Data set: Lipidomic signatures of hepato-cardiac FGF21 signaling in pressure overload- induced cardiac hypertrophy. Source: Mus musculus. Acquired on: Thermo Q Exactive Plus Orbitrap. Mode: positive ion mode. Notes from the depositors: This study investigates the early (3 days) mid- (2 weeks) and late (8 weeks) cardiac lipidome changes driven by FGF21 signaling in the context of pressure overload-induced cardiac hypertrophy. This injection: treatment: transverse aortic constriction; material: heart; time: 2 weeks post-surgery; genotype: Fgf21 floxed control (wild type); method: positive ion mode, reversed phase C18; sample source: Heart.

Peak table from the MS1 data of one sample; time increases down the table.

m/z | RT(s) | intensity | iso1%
195.1226 | 8 | 1.6e5 | -
195.1226 | 17 | 1.6e5 | -
195.1226 | 24 | 1.6e5 | -
227.2060 | 31 | 1.2e6 | -
442.3346 | 32 | 1.3e6 | -
261.1090 | 32 | 3.0e5 | -
283.1742 | 33 | 1.8e6 | -
239.1483 | 33 | 1.8e6 | -
218.1381 | 33 | 1.6e6 | -
504.3470 | 33 | 1.6e6 | -
302.1952 | 33 | 1.5e6 | -
476.3055 | 33 | 1.5e6 | -
160.1329 | 33 | 1.3e6 | -
189.1342 | 33 | 1.2e6 | -
232.1536 | 33 | 1.1e6 | -
520.3317 | 33 | 1.0e6 | -
372.2219 | 33 | 4.8e5 | -
155.1175 | 33 | 4.4e5 | -
158.1536 | 33 | 4.0e5 | -
416.2479 | 33 | 3.9e5 | -
164.1067 | 33 | 3.3e5 | -
248.1484 | 33 | 3.3e5 | -
258.1693 | 33 | 2.9e5 | -
166.0860 | 33 | 2.8e5 | -
152.0703 | 33 | 2.5e5 | -
203.2228 | 33 | 1.5e5 | -
330.2266 | 35 | 1.6e6 | -
195.1224 | 35 | 9.4e5 | -
226.1585 | 35 | 5.0e5 | -
344.2422 | 35 | 3.8e5 | -
212.1640 | 35 | 3.5e5 | -
328.1959 | 35 | 2.9e5 | -
238.1432 | 35 | 2.3e5 | -
274.2004 | 35 | 2.2e5 | -
298.1853 | 35 | 2.1e5 | -
180.1015 | 35 | 1.9e5 | -
284.1696 | 35 | 1.9e5 | -
370.2423 | 35 | 1.8e5 | -
157.1697 | 35 | 1.8e5 | -
185.1281 | 35 | 1.8e5 | -
170.1171 | 35 | 1.6e5 | -
235.1682 | 35 | 1.2e5 | -
155.1064 | 35 | 1.1e5 | -
328.2111 | 35 | 1.0e5 | -
576.3686 | 37 | 1.7e6 | -
288.2161 | 37 | 1.5e6 | -
189.0968 | 37 | 1.5e6 | 13
171.0667 | 37 | 1.3e6 | -
284.0458 | 37 | 1.2e6 | 21
152.0358 | 37 | 1.0e6 | -
156.1493 | 37 | 9.3e5 | -
265.0149 | 37 | 7.2e5 | -
358.2579 | 37 | 7.2e5 | -
188.0765 | 37 | 6.9e5 | -
157.1333 | 37 | 5.8e5 | -
303.0767 | 37 | 5.3e5 | -
169.0456 | 37 | 5.1e5 | -
180.1379 | 37 | 4.2e5 | -
226.1796 | 37 | 3.0e5 | -
223.9885 | 37 | 2.8e5 | -
222.1484 | 37 | 2.7e5 | -
182.1900 | 37 | 2.2e5 | -
302.2317 | 37 | 2.2e5 | -
155.0298 | 37 | 2.2e5 | -
211.0923 | 37 | 2.1e5 | -
157.0581 | 37 | 2.0e5 | -
159.0863 | 37 | 2.0e5 | -
267.0125 | 37 | 1.9e5 | -
230.1232 | 37 | 1.8e5 | -
202.1285 | 37 | 1.7e5 | -
183.0976 | 37 | 1.7e5 | -
211.1325 | 37 | 1.6e5 | -
356.2423 | 37 | 1.5e5 | -
244.1901 | 37 | 1.5e5 | -
300.2159 | 37 | 1.5e5 | -
300.1797 | 37 | 1.3e5 | -
360.2888 | 37 | 1.2e5 | -
370.2580 | 37 | 1.1e5 | -
241.9990 | 39 | 4.7e5 | -
809.5388 | 39 | 2.8e5 | 88
525.3529 | 39 | 2.0e5 | -
358.2217 | 39 | 1.6e5 | -
423.9540 | 39 | 1.2e5 | -
390.2478 | 39 | 1.2e5 | -
253.1792 | 39 | 1.2e5 | -
223.1688 | 39 | 1.2e5 | -
432.2947 | 39 | 1.1e5 | -
362.3044 | 39 | 9.6e4 | -
355.9792 | 39 | 8.9e4 | -
389.2529 | 41 | 1.4e6 | -
228.1953 | 41 | 1.1e6 | -
360.2736 | 41 | 7.9e5 | -
384.2737 | 41 | 4.9e5 | -
329.0045 | 41 | 2.1e5 | -
237.1844 | 41 | 1.4e5 | -
213.2152 | 41 | 8.1e4 | -
386.2894 | 43 | 1.4e6 | -
495.3422 | 43 | 7.6e5 | -
386.2531 | 43 | 2.2e5 | -
314.1955 | 43 | 2.1e5 | -
330.2632 | 43 | 2.1e5 | -
328.2840 | 43 | 8.8e4 | -
314.2681 | 43 | 7.5e4 | -
430.3156 | 43 | 7.0e4 | -
412.3051 | 45 | 1.8e6 | -
573.3669 | 45 | 3.0e5 | -
362.9860 | 45 | 2.4e5 | -
474.2859 | 45 | 2.3e5 | -
476.3191 | 45 | 2.1e5 | -
634.4213 | 45 | 2.1e5 | 93
356.2788 | 45 | 2.0e5 | -
476.0675 | 45 | 1.4e5 | -
348.3252 | 47 | 1.0e6 | 22
288.2890 | 47 | 9.0e5 | -
270.3149 | 47 | 2.2e5 | -
316.2840 | 47 | 1.5e5 | -
430.2784 | 47 | 9.5e4 | -
438.3209 | 48 | 4.8e5 | -
244.2631 | 48 | 4.1e5 | -
214.2526 | 48 | 3.6e5 | -
272.2215 | 48 | 2.3e5 | -
297.2418 | 48 | 1.2e5 | -
358.2945 | 49 | 6.2e5 | -
302.2146 | 49 | 4.4e5 | -
454.3884 | 49 | 3.5e5 | 27
420.3103 | 49 | 3.4e5 | -
400.2686 | 49 | 2.7e5 | -
372.7711 | 49 | 1.3e5 | -
360.3103 | 49 | 1.3e5 | -
295.2262 | 49 | 1.1e5 | -
501.4077 | 49 | 9.6e4 | -
350.7583 | 49 | 8.3e4 | -
408.3464 | 51 | 1.4e6 | -
321.2417 | 51 | 8.0e5 | -
422.3621 | 51 | 7.5e5 | -
542.3238 | 51 | 7.2e5 | -
163.0751 | 51 | 6.3e5 | -
388.2114 | 51 | 5.4e5 | -
230.2474 | 51 | 3.6e5 | -
303.2315 | 51 | 2.7e5 | -
382.2946 | 51 | 2.5e5 | -
366.2996 | 51 | 2.4e5 | -
319.2262 | 51 | 2.2e5 | -
256.2629 | 51 | 1.5e5 | -
294.2422 | 51 | 1.4e5 | -
272.2577 | 51 | 1.3e5 | -
406.3308 | 51 | 1.0e5 | -
446.3255 | 53 | 1.3e6 | -
578.0384 | 53 | 1.2e6 | 101
866.5545 | 53 | 8.1e5 | 99
574.3706 | 53 | 3.8e5 | -
704.5147 | 53 | 1.7e5 | -
748.5406 | 53 | 1.2e5 | -
288.2526 | 53 | 1.2e5 | -
402.3203 | 53 | 1.2e5 | -
201.1959 | 53 | 9.4e4 | -
318.3147 | 53 | 8.5e4 | -
512.4152 | 53 | 7.6e4 | -
518.3235 | 55 | 7.0e5 | -
436.3051 | 55 | 3.7e5 | -
390.3206 | 55 | 3.4e5 | -
384.3098 | 55 | 3.1e5 | -
343.3309 | 55 | 3.0e5 | -
616.4623 | 55 | 2.3e5 | -
660.4882 | 55 | 1.7e5 | -
327.2523 | 55 | 1.6e5 | -
456.3939 | 55 | 1.3e5 | -
366.2916 | 55 | 7.3e4 | -
374.3405 | 56 | 1.3e6 | 30
510.2821 | 56 | 1.2e6 | 24
399.2496 | 56 | 1.2e6 | 22
486.3545 | 56 | 8.6e5 | -
532.3834 | 56 | 5.3e5 | -
590.3207 | 56 | 5.1e5 | -
468.3075 | 56 | 4.9e5 | -
500.3700 | 56 | 4.8e5 | 23
300.3253 | 56 | 4.8e5 | -
280.2627 | 56 | 4.7e5 | -
296.2576 | 56 | 4.0e5 | -
572.4352 | 56 | 3.2e5 | -
298.2732 | 56 | 3.0e5 | -
256.2991 | 56 | 3.0e5 | -
376.3562 | 56 | 2.8e5 | -
528.4096 | 56 | 2.7e5 | -
406.2789 | 56 | 2.0e5 | -
269.2467 | 56 | 1.7e5 | -
341.3151 | 56 | 1.6e5 | -
404.3361 | 56 | 1.1e5 | -
205.0855 | 58 | 1.1e6 | -
440.3571 | 58 | 4.3e5 | -
484.3834 | 58 | 3.6e5 | -
364.3199 | 58 | 2.1e5 | -
200.2005 | 58 | 2.0e5 | -
466.3518 | 58 | 2.0e5 | -
428.3360 | 58 | 1.2e5 | -
408.3939 | 58 | 1.1e5 | -
289.2154 | 58 | 1.0e5 | -
241.2464 | 58 | 7.8e4 | -
418.3519 | 60 | 1.4e6 | 23
355.2833 | 60 | 9.7e5 | 20
